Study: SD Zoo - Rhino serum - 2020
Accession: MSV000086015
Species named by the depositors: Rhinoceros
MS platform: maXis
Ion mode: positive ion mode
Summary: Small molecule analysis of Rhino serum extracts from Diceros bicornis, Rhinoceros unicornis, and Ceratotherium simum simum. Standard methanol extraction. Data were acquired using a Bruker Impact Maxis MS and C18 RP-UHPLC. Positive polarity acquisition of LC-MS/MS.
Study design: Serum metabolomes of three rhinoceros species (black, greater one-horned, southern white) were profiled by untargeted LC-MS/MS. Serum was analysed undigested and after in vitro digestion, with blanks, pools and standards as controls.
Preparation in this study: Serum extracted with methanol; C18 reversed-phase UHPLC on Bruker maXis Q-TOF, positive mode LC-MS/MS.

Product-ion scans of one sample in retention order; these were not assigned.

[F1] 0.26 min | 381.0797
<peaks>
203.0526;999,
205.0691;242,
379.1210;177,
381.0807;131,
118.0871;43,
204.0565;43,
144.1021;30,
140.0689;29,
217.0692;28,
166.0842;28
</peaks>

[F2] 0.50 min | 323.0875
<peaks>
146.0606;999,
158.0603;153,
173.0719;125,
147.0623;117,
128.0505;102,
128.0703;101,
120.0804;90,
130.0650;78,
174.0543;76,
166.1224;57
</peaks>

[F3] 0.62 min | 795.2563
<peaks>
311.1242;999,
182.0812;694,
165.0543;218,
312.1282;171,
146.0605;139,
136.0755;123,
183.0845;69,
294.0967;67,
248.0929;56,
323.0862;41
</peaks>

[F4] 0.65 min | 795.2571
<peaks>
311.1237;999,
182.0816;733,
165.0548;217,
312.1291;160,
136.0767;148,
146.0598;121,
294.0966;110,
183.0841;62,
323.0896;55,
248.0932;52
</peaks>

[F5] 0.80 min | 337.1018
<peaks>
146.0600;999,
206.0924;854,
319.1299;192,
335.1545;155,
245.1283;145,
119.0503;117,
229.0948;115,
321.1410;112,
137.0252;105,
147.0467;99
</peaks>

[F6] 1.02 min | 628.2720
<peaks>
188.0711;999,
205.0971;279,
189.0742;119,
146.0606;113,
206.0995;42,
159.0923;37
</peaks>

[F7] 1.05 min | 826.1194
<peaks>
622.0292;999,
188.0708;349,
205.0975;149,
623.0323;143,
189.0733;37,
146.0593;22,
206.0998;21
</peaks>

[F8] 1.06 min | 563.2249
<peaks>
188.0704;999,
205.0970;165,
146.0607;145,
189.0741;134,
159.0938;40,
206.1018;26,
144.0810;25
</peaks>

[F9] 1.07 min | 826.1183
<peaks>
622.0293;999,
188.0707;382,
623.0344;146,
205.0974;136,
189.0744;52,
146.0601;23,
206.1002;21,
624.0343;21,
540.0068;21
</peaks>

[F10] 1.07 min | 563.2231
<peaks>
188.0711;999,
205.0973;204,
146.0603;151,
189.0743;118,
159.0926;34,
144.0826;23
</peaks>

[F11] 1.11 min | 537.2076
<peaks>
188.0709;999,
205.0974;201,
189.0731;132,
146.0605;90,
159.0927;54,
206.0999;40,
144.0801;24
</peaks>

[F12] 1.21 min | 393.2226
<peaks>
188.0718;999,
146.0593;553,
309.1810;312,
230.1403;274,
189.0753;216,
205.1004;191,
164.1058;152,
357.1997;115,
216.1219;114,
159.0926;112
</peaks>
